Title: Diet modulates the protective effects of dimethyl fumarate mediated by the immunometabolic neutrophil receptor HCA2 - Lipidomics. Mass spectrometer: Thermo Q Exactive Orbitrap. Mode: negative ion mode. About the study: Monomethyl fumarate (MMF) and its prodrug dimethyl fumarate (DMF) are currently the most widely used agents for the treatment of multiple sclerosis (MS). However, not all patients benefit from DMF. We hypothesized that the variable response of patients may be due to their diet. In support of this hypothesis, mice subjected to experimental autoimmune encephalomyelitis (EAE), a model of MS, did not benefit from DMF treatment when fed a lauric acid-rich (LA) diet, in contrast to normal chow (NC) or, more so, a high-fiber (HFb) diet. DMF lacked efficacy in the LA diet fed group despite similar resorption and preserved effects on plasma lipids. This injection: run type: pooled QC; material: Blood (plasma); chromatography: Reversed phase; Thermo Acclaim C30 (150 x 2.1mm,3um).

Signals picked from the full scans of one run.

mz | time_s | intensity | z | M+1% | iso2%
2342.4002 | 244 | 4.1e5 | 1 | 141 | 87
867.3595 | 244 | 3.5e5 | - | - | -
1821.0511 | 244 | 3.5e5 | - | - | -
1185.7288 | 244 | 2.9e5 | 1 | 71 | -
1768.0478 | 244 | 2.2e5 | - | - | -
1173.7277 | 244 | 2.1e5 | 1 | 81 | -
1071.6601 | 246 | 6.3e5 | 1 | 71 | -
1139.6479 | 246 | 4.1e5 | 1 | 79 | -
1663.0115 | 246 | 3.4e5 | - | - | -
1888.0363 | 246 | 3.2e5 | - | - | -
1297.6928 | 246 | 2.7e5 | - | - | -
537.4154 | 246 | 2.5e5 | - | - | -
626.3214 | 246 | 2.1e5 | - | - | -
1730.9947 | 246 | 1.4e5 | - | - | -
1312.6667 | 246 | 1.3e5 | - | - | -
698.3189 | 246 | 8.8e4 | - | - | -
548.2966 | 248 | 5.8e5 | 1 | 28 | -
506.3247 | 248 | 4.1e5 | - | - | -
713.1303 | 248 | 3.4e5 | 1 | 39 | -
279.2328 | 248 | 3.0e5 | - | - | -
361.1630 | 248 | 2.9e5 | - | - | -
1364.6777 | 248 | 2.6e5 | 1 | 53 | -
1431.6635 | 248 | 2.3e5 | 1 | 68 | -
485.0689 | 248 | 1.3e5 | - | - | -
1499.6504 | 248 | 1.3e5 | - | - | -
1276.6249 | 248 | 1.2e5 | - | - | -
1003.3341 | 248 | 1.1e5 | - | - | -
1377.6901 | 248 | 8.3e4 | - | - | -
1353.6481 | 248 | 8.1e4 | - | - | -
680.3763 | 248 | 7.6e4 | - | - | -
772.3252 | 250 | 7.2e5 | 1 | 40 | -
840.3128 | 250 | 3.9e5 | 1 | 30 | -
908.3007 | 250 | 3.1e5 | 1 | 33 | 14
347.2203 | 250 | 2.1e5 | - | - | -
616.2850 | 250 | 1.7e5 | - | - | -
638.4048 | 250 | 1.5e5 | - | - | -
694.3083 | 250 | 1.4e5 | - | - | -
752.2607 | 250 | 9.9e4 | - | - | -
1025.3169 | 250 | 9.4e4 | 1 | 38 | -
966.2603 | 250 | 7.8e4 | - | - | -
578.3828 | 250 | 7.7e4 | - | - | -
541.3356 | 250 | 6.8e4 | - | - | -
957.3290 | 250 | 6.6e4 | - | - | -
816.3521 | 250 | 6.3e4 | - | - | -
364.2105 | 250 | 6.1e4 | - | - | -
1071.3223 | 250 | 6.0e4 | - | - | -
565.2881 | 250 | 5.9e4 | - | - | -
1093.3046 | 250 | 5.6e4 | - | - | -
884.3406 | 250 | 5.4e4 | - | - | -
788.2991 | 250 | 5.0e4 | - | - | -
571.1753 | 250 | 4.8e4 | - | - | -
457.0844 | 250 | 4.7e4 | - | - | -
481.3321 | 250 | 4.6e4 | - | - | -
855.3316 | 250 | 4.4e4 | - | - | -
294.1793 | 250 | 3.6e4 | - | - | -
825.1093 | 251 | 3.9e5 | 1 | 50 | 29
976.2884 | 251 | 1.8e5 | 1 | 36 | -
1044.2762 | 251 | 1.4e5 | 1 | 26 | -
339.2000 | 251 | 9.3e4 | - | - | -
830.2842 | 251 | 7.0e4 | - | - | -
898.2727 | 251 | 6.9e4 | - | - | -
924.2770 | 251 | 4.9e4 | - | - | -
888.2360 | 251 | 4.3e4 | - | - | -
763.2988 | 251 | 4.0e4 | - | - | -
441.2038 | 253 | 2.3e5 | 1 | 30 | -
1112.2634 | 253 | 7.4e4 | - | - | -
620.3942 | 253 | 6.2e4 | 1 | 53 | -
797.1147 | 253 | 5.0e4 | - | - | -
1034.2470 | 253 | 4.9e4 | - | - | -
1205.6677 | 253 | 3.7e4 | - | - | -
398.2345 | 255 | 1.6e5 | 1 | 26 | -
655.1616 | 255 | 8.9e4 | 1 | 56 | 39
560.3741 | 255 | 4.6e4 | - | - | -
645.1326 | 255 | 4.0e4 | - | - | -
396.2190 | 256 | 3.0e5 | 1 | 23 | -
754.0780 | 256 | 7.2e4 | 1 | 48 | 40
467.3154 | 256 | 4.3e4 | - | - | -
605.2405 | 258 | 3.3e5 | 1 | 39 | 8
627.2224 | 258 | 1.7e5 | 1 | 37 | -
589.4493 | 258 | 1.5e5 | 1 | 38 | -
859.5402 | 258 | 1.2e5 | 1 | 53 | 22
649.2048 | 258 | 1.2e5 | 1 | 39 | -
445.3332 | 258 | 7.7e4 | 1 | 35 | -
673.2289 | 258 | 6.8e4 | 1 | 42 | -
492.3474 | 258 | 5.4e4 | 1 | 28 | -
552.3688 | 258 | 4.7e4 | - | - | -
741.2166 | 258 | 4.6e4 | 1 | 41 | -
299.2598 | 258 | 4.5e4 | - | - | -
671.1868 | 258 | 4.2e4 | - | - | -
611.4322 | 258 | 3.8e4 | 1 | 43 | -
329.2495 | 259 | 7.4e4 | 1 | 23 | -
522.3228 | 261 | 1.3e5 | 1 | 26 | -
873.5194 | 261 | 4.8e4 | 1 | 49 | -
554.3847 | 262 | 4.1e5 | 1 | 31 | 7
481.3004 | 262 | 3.4e5 | 1 | 28 | 5
724.4859 | 262 | 1.8e5 | 1 | 41 | -
718.3558 | 262 | 1.8e5 | 1 | 29 | 7
491.3242 | 262 | 1.2e5 | 1 | 22 | -
786.3436 | 262 | 1.1e5 | 1 | 43 | -
854.3313 | 262 | 9.4e4 | 1 | 43 | -
651.3709 | 262 | 8.5e4 | 1 | 18 | -
922.3193 | 262 | 8.0e4 | 1 | 46 | -
990.3063 | 262 | 6.9e4 | - | - | -
622.3730 | 262 | 5.2e4 | 1 | 37 | -
535.3498 | 262 | 4.4e4 | 1 | 40 | -
507.3491 | 262 | 4.3e4 | - | - | -
464.3161 | 264 | 6.2e5 | 1 | 25 | -
494.3634 | 264 | 4.8e5 | 1 | 30 | 4
463.2905 | 264 | 3.5e5 | 1 | 25 | -
467.3757 | 264 | 1.4e5 | 1 | 40 | 5
297.2807 | 264 | 1.4e5 | 1 | 22 | -
981.1338 | 264 | 1.3e5 | 1 | 68 | 46
489.3581 | 264 | 7.7e4 | 1 | 27 | -
998.1248 | 264 | 5.9e4 | 1 | 53 | 29
485.0705 | 264 | 5.6e4 | - | - | -
971.1054 | 264 | 5.2e4 | 1 | 53 | 74
1058.2948 | 264 | 5.2e4 | 1 | 40 | -
532.3038 | 264 | 4.5e4 | 1 | 29 | -
727.1369 | 266 | 6.3e4 | 1 | 54 | 68
754.1559 | 266 | 5.8e4 | 1 | 50 | -
313.0795 | 266 | 5.1e4 | - | - | -
297.0480 | 266 | 4.6e4 | - | - | -
737.1657 | 266 | 4.3e4 | 1 | 58 | -
524.3378 | 266 | 3.8e4 | - | - | -
494.3276 | 268 | 6.0e4 | 1 | 28 | -
466.3326 | 270 | 2.5e5 | 1 | 28 | -
722.4656 | 270 | 6.2e4 | 1 | 41 | -
447.3498 | 271 | 1.1e5 | 1 | 36 | -
776.5184 | 271 | 1.1e5 | 1 | 44 | 13
511.3484 | 271 | 5.6e4 | 1 | 36 | 16
1283.6476 | 271 | 4.9e4 | 1 | 76 | -
648.4729 | 273 | 2.7e5 | 1 | 33 | 9
569.3046 | 273 | 6.0e4 | 1 | 32 | -
684.4501 | 273 | 5.9e4 | 1 | 41 | 38
469.3317 | 273 | 5.3e4 | - | - | -
501.3163 | 274 | 7.7e5 | 1 | 31 | 6
694.4787 | 274 | 1.2e5 | 1 | 44 | -
452.2803 | 274 | 5.4e4 | 1 | 24 | -
670.4496 | 274 | 4.6e4 | 1 | 39 | -
591.4660 | 276 | 1.8e5 | 1 | 34 | -
423.3288 | 276 | 1.1e5 | 1 | 36 | -
613.4483 | 276 | 5.4e4 | 1 | 40 | -
1332.7332 | 277 | 9.8e4 | 1 | 57 | 26
477.3063 | 279 | 8.0e5 | 1 | 29 | 4
545.2944 | 279 | 7.7e4 | 1 | 31 | -
703.5088 | 279 | 3.9e4 | 1 | 39 | -
655.4247 | 280 | 5.1e5 | 1 | 46 | 11
463.2907 | 280 | 2.6e5 | 1 | 27 | -
1165.6898 | 280 | 8.5e4 | 1 | 79 | 28
485.3397 | 280 | 5.1e4 | - | - | -
930.5871 | 280 | 4.9e4 | 1 | 75 | -
696.4637 | 280 | 4.8e4 | 1 | 40 | -
423.3497 | 280 | 4.0e4 | - | - | -
478.2954 | 280 | 3.9e4 | - | - | -
449.3653 | 282 | 1.9e5 | 1 | 29 | -
967.5758 | 282 | 1.2e5 | 1 | 60 | 41
323.2213 | 282 | 1.1e5 | - | - | -
656.8880 | 282 | 1.0e5 | 1 | 12 | -
471.3476 | 282 | 9.9e4 | 1 | 32 | -
1027.6653 | 282 | 9.8e4 | 1 | 53 | 23
413.3650 | 282 | 9.0e4 | 1 | 30 | -
994.5956 | 282 | 8.0e4 | 1 | 65 | -
340.2120 | 282 | 7.6e4 | - | - | -
533.4569 | 282 | 6.9e4 | - | - | -
578.8711 | 282 | 6.6e4 | - | - | -
632.4772 | 282 | 6.2e4 | - | - | -
751.9227 | 282 | 5.7e4 | - | - | -
510.8830 | 282 | 5.2e4 | - | - | -
678.4830 | 282 | 5.1e4 | - | - | -
255.2339 | 282 | 5.0e4 | - | - | -
799.1366 | 282 | 4.9e4 | - | - | -
670.9036 | 282 | 4.7e4 | - | - | -
724.8760 | 282 | 4.6e4 | - | - | -
475.3292 | 282 | 4.3e4 | 1 | 30 | -
459.1970 | 282 | 4.1e4 | - | - | -
731.1481 | 282 | 3.9e4 | - | - | -
646.8593 | 282 | 3.8e4 | - | - | -
977.6051 | 282 | 3.7e4 | - | - | -
355.1593 | 284 | 4.7e5 | - | - | -
520.9120 | 284 | 2.1e5 | 1 | 9 | -
588.9001 | 284 | 2.1e5 | 1 | 10 | -
1249.6952 | 284 | 9.1e4 | 1 | 74 | 28
534.9278 | 284 | 8.4e4 | 1 | 12 | -
602.9159 | 284 | 8.3e4 | 1 | 17 | -
452.9243 | 284 | 7.7e4 | - | - | -
615.9469 | 284 | 7.3e4 | - | - | -
683.9349 | 284 | 6.4e4 | 1 | 20 | -
871.5769 | 284 | 6.2e4 | 1 | 59 | -
1203.6923 | 284 | 4.2e4 | - | - | -
381.1749 | 286 | 3.4e5 | 1 | 23 | -
293.1767 | 286 | 1.5e5 | 1 | 24 | -
547.9591 | 286 | 9.2e4 | 1 | 18 | -
378.1545 | 286 | 8.8e4 | - | - | -
515.3312 | 286 | 8.4e4 | 1 | 38 | -
662.4245 | 286 | 6.6e4 | - | - | -
528.3500 | 286 | 6.5e4 | - | - | -
825.1516 | 286 | 5.6e4 | - | - | -
757.1636 | 286 | 4.8e4 | - | - | -
692.4344 | 286 | 4.6e4 | - | - | -
708.4907 | 288 | 5.5e5 | 1 | 45 | 11
281.2493 | 288 | 1.8e5 | 1 | 21 | -
349.2369 | 288 | 1.2e5 | 1 | 23 | -
441.0890 | 288 | 1.2e5 | 1 | 38 | -
473.3648 | 288 | 1.0e5 | 1 | 31 | -
366.2270 | 288 | 8.6e4 | 1 | 29 | -
585.4886 | 288 | 7.8e4 | - | - | -
665.3578 | 288 | 6.4e4 | 1 | 40 | -
411.2078 | 288 | 6.0e4 | - | - | -
947.5939 | 288 | 5.8e4 | 1 | 56 | -
1265.6348 | 288 | 5.7e4 | 1 | 53 | -
646.4298 | 288 | 5.2e4 | - | - | -
721.4636 | 288 | 4.9e4 | - | - | -
495.3473 | 288 | 4.9e4 | 1 | 31 | -
689.1763 | 288 | 4.3e4 | - | - | -
857.4408 | 288 | 4.1e4 | - | - | -
485.2123 | 288 | 3.6e4 | - | - | -
621.1881 | 288 | 3.5e4 | - | - | -
622.4111 | 289 | 2.3e5 | 1 | 35 | -
562.3896 | 289 | 2.0e5 | 1 | 36 | -
664.3836 | 289 | 1.7e5 | 1 | 38 | -
732.3714 | 289 | 1.4e5 | 1 | 38 | -
800.3588 | 289 | 1.0e5 | 1 | 44 | -
868.3470 | 289 | 8.9e4 | 1 | 41 | -
929.5831 | 289 | 8.6e4 | - | - | -
311.2964 | 289 | 7.3e4 | 1 | 22 | -
936.3347 | 289 | 7.1e4 | 1 | 41 | -
1004.3224 | 289 | 6.3e4 | 1 | 41 | -
1072.3091 | 289 | 6.1e4 | 1 | 26 | -
776.4783 | 289 | 5.5e4 | 1 | 48 | -
731.4625 | 289 | 5.5e4 | 1 | 37 | -
729.1815 | 289 | 4.5e4 | 1 | 61 | -
867.4379 | 289 | 3.9e4 | - | - | -
938.3880 | 289 | 3.7e4 | 1 | 50 | -
690.3989 | 289 | 3.6e4 | - | - | -
666.4378 | 291 | 6.2e5 | 1 | 38 | 9
606.4162 | 291 | 3.4e5 | 1 | 34 | 9
603.4530 | 291 | 2.8e5 | 1 | 36 | 7
663.4747 | 291 | 2.8e5 | 1 | 48 | 10
734.4257 | 291 | 8.1e4 | 1 | 40 | -
802.4134 | 291 | 6.2e4 | 1 | 38 | -
701.5291 | 291 | 6.0e4 | 1 | 57 | -
870.4009 | 291 | 4.9e4 | 1 | 56 | -
1006.3771 | 291 | 4.4e4 | 1 | 36 | -
1233.7005 | 293 | 4.8e4 | - | - | -
958.5719 | 295 | 1.8e5 | 1 | 61 | -
629.4681 | 295 | 1.3e5 | 1 | 37 | -
689.4893 | 296 | 1.9e5 | - | - | -
440.0814 | 296 | 3.7e4 | - | - | -
1314.7184 | 298 | 5.2e5 | 1 | 73 | 39
523.2633 | 300 | 8.2e5 | 1 | 36 | 43
315.0415 | 300 | 3.2e5 | - | - | -
900.2777 | 300 | 2.2e5 | - | - | -
987.6205 | 300 | 2.1e5 | - | - | -
659.2382 | 300 | 2.1e5 | - | - | -
1009.2054 | 300 | 2.0e5 | - | - | -
751.2696 | 300 | 1.9e5 | - | - | -
727.2264 | 300 | 1.8e5 | 1 | 51 | 49
917.2562 | 300 | 1.7e5 | - | - | -
731.2376 | 300 | 1.2e5 | - | - | -
849.2699 | 300 | 1.1e5 | - | - | -
647.2711 | 300 | 1.1e5 | - | - | -
475.3801 | 300 | 1.1e5 | - | - | -
760.5190 | 300 | 1.0e5 | - | - | -
1441.8907 | 302 | 7.0e5 | 1 | 94 | 63
1225.5478 | 302 | 5.5e5 | 1 | 59 | 31
577.3185 | 302 | 5.1e5 | 1 | 39 | -
832.2903 | 302 | 4.6e5 | 1 | 55 | -
1577.8679 | 302 | 4.5e5 | - | - | -
1509.8786 | 302 | 4.3e5 | 1 | 126 | -
491.3199 | 302 | 4.2e5 | 1 | 35 | -
595.2628 | 302 | 3.5e5 | - | - | -
1293.5347 | 302 | 3.2e5 | 1 | 68 | -
1646.8559 | 302 | 2.8e5 | - | - | -
1579.8680 | 302 | 2.4e5 | - | - | -
1038.5744 | 302 | 2.4e5 | - | - | -
1011.5578 | 302 | 2.3e5 | - | - | -
1361.5224 | 302 | 2.2e5 | 1 | 96 | -
1147.5321 | 302 | 2.1e5 | - | - | -
1429.5098 | 302 | 2.1e5 | - | - | -
1079.5446 | 302 | 1.8e5 | 1 | 105 | -
645.3062 | 302 | 1.8e5 | - | - | -
425.3641 | 302 | 1.7e5 | - | - | -
799.2245 | 302 | 1.6e5 | - | - | -
781.4700 | 302 | 1.5e5 | - | - | -
683.2829 | 302 | 1.5e5 | - | - | -
819.2581 | 302 | 1.4e5 | - | - | -
1320.5826 | 302 | 1.4e5 | - | - | -
344.9987 | 302 | 1.2e5 | - | - | -
648.4255 | 302 | 1.2e5 | - | - | -
300.0047 | 302 | 1.2e5 | - | - | -
887.2456 | 302 | 9.7e4 | - | - | -
341.9998 | 302 | 9.6e4 | - | - | -
435.3489 | 302 | 9.1e4 | - | - | -
595.4357 | 302 | 7.6e4 | - | - | -
805.2425 | 303 | 5.7e5 | 1 | 51 | 14
593.4789 | 303 | 3.8e5 | 1 | 32 | -
591.2502 | 303 | 2.3e5 | - | - | -
663.2503 | 303 | 2.3e5 | - | - | -
713.2943 | 303 | 1.7e5 | - | - | -
781.2813 | 303 | 1.6e5 | - | - | -
795.2135 | 303 | 1.4e5 | - | - | -
1077.1923 | 303 | 1.4e5 | - | - | -
863.2008 | 303 | 1.0e5 | - | - | -
867.2121 | 303 | 1.0e5 | - | - | -
1023.2209 | 303 | 9.4e4 | - | - | -
985.2447 | 303 | 8.4e4 | - | - | -
1053.2338 | 303 | 7.5e4 | - | - | -
487.3791 | 303 | 7.4e4 | - | - | -
1036.2530 | 303 | 6.8e4 | - | - | -
593.2476 | 303 | 5.6e4 | - | - | -
873.2298 | 305 | 3.9e5 | 1 | 59 | -
941.2176 | 305 | 3.2e5 | 1 | 41 | -
968.2642 | 305 | 1.7e5 | - | - | -
1010.2075 | 305 | 9.9e4 | - | - | -
459.3280 | 305 | 7.8e4 | - | - | -
752.5155 | 308 | 4.5e5 | 1 | 43 | 16
778.5305 | 308 | 4.2e5 | 1 | 45 | -
821.5058 | 309 | 4.5e4 | - | - | -
665.4895 | 311 | 8.2e4 | - | - | -
605.4678 | 311 | 5.7e4 | - | - | -
447.3465 | 311 | 5.0e4 | - | - | -
913.5861 | 312 | 7.6e5 | 1 | 61 | -
509.3312 | 312 | 1.6e5 | 1 | 29 | -
617.4672 | 312 | 8.7e4 | - | - | -
677.4886 | 312 | 7.0e4 | 1 | 50 | -
1005.6342 | 312 | 5.6e4 | - | - | -
670.9032 | 312 | 5.4e4 | - | - | -
937.5836 | 312 | 5.2e4 | - | - | -
1029.5938 | 312 | 4.2e4 | - | - | -
550.3524 | 312 | 4.2e4 | - | - | -
1365.9773 | 312 | 3.6e4 | - | - | -
663.4253 | 312 | 3.5e4 | - | - | -
961.6075 | 314 | 7.4e5 | 1 | 70 | 21
951.5784 | 314 | 6.9e5 | 1 | 62 | 45
978.5970 | 314 | 2.4e5 | 1 | 68 | 19
724.8747 | 314 | 6.5e4 | - | - | -
449.3645 | 314 | 6.1e4 | 1 | 27 | -
709.5159 | 314 | 4.2e4 | - | - | -
738.8911 | 314 | 3.5e4 | - | - | -
508.3571 | 316 | 4.3e5 | 1 | 26 | -
722.5065 | 316 | 1.8e5 | 1 | 40 | 15
576.3450 | 316 | 9.7e4 | 1 | 50 | -
609.4748 | 316 | 4.3e4 | - | - | -
467.3211 | 318 | 6.9e5 | 1 | 32 | 3
573.4537 | 318 | 1.5e5 | - | - | -
534.3729 | 318 | 7.9e4 | 1 | 38 | -
566.3638 | 318 | 7.4e4 | 1 | 37 | -
535.3086 | 318 | 6.5e4 | 1 | 39 | -
636.4266 | 318 | 4.6e4 | - | - | -
790.4944 | 318 | 4.4e4 | - | - | -
676.5025 | 320 | 2.4e5 | - | - | -
547.3087 | 320 | 2.0e5 | 1 | 33 | -
615.2968 | 320 | 6.5e4 | 1 | 35 | -
683.2843 | 320 | 6.0e4 | - | - | -
564.2990 | 320 | 5.6e4 | 1 | 57 | -
548.4100 | 320 | 5.5e4 | 1 | 39 | -
550.3891 | 320 | 4.8e4 | 1 | 35 | -
712.4790 | 320 | 4.7e4 | - | - | -
537.2798 | 320 | 4.4e4 | - | - | -
819.2597 | 320 | 4.0e4 | - | - | -
1507.8245 | 320 | 3.9e4 | - | - | -
492.3472 | 322 | 2.0e5 | 1 | 39 | -
610.4110 | 322 | 6.3e4 | 1 | 21 | -
472.3481 | 322 | 5.6e4 | - | - | -
608.4316 | 322 | 5.4e4 | 1 | 38 | -
518.3624 | 322 | 4.4e4 | 1 | 34 | -
552.3690 | 322 | 4.3e4 | 1 | 34 | -
522.3942 | 323 | 1.7e5 | 1 | 30 | -
582.4158 | 323 | 1.6e5 | 1 | 29 | -
422.3076 | 323 | 8.3e4 | 1 | 35 | -
509.3317 | 325 | 1.3e5 | - | - | -
1360.7619 | 325 | 4.3e4 | 1 | 91 | -
501.3964 | 328 | 1.2e5 | 1 | 40 | -
480.3108 | 328 | 6.9e4 | - | - | -
698.4795 | 328 | 6.4e4 | - | - | -
494.3632 | 330 | 2.5e5 | 1 | 25 | 7
463.3231 | 330 | 3.9e4 | 1 | 43 | -
660.5081 | 331 | 8.9e4 | 1 | 48 | -
706.5137 | 331 | 7.7e4 | 1 | 47 | -
696.4852 | 331 | 3.6e4 | 1 | 34 | -
427.3227 | 333 | 7.4e4 | 1 | 32 | -
1277.7241 | 336 | 1.5e5 | 1 | 64 | -
734.5058 | 336 | 1.0e5 | 1 | 57 | -
650.4423 | 336 | 5.0e4 | - | - | -
673.3947 | 341 | 7.7e5 | 1 | 38 | -
923.5079 | 341 | 2.8e5 | - | - | -
759.4911 | 343 | 5.0e5 | 1 | 32 | -
895.4667 | 343 | 2.9e5 | - | - | -
827.4798 | 343 | 2.7e5 | 1 | 43 | -
1031.4408 | 343 | 1.9e5 | - | - | -
821.4966 | 344 | 5.8e5 | - | - | -
1144.4457 | 344 | 4.8e5 | 1 | 30 | -
794.4791 | 344 | 4.0e5 | 1 | 51 | -
803.5320 | 344 | 3.7e5 | - | - | -
588.4312 | 344 | 2.1e5 | - | - | -
848.5338 | 344 | 1.6e5 | - | - | -
459.3273 | 344 | 1.2e5 | - | - | -
540.3316 | 344 | 1.0e5 | - | - | -
634.4465 | 347 | 6.2e5 | 1 | 20 | -
1076.4578 | 347 | 4.6e5 | 1 | 103 | -
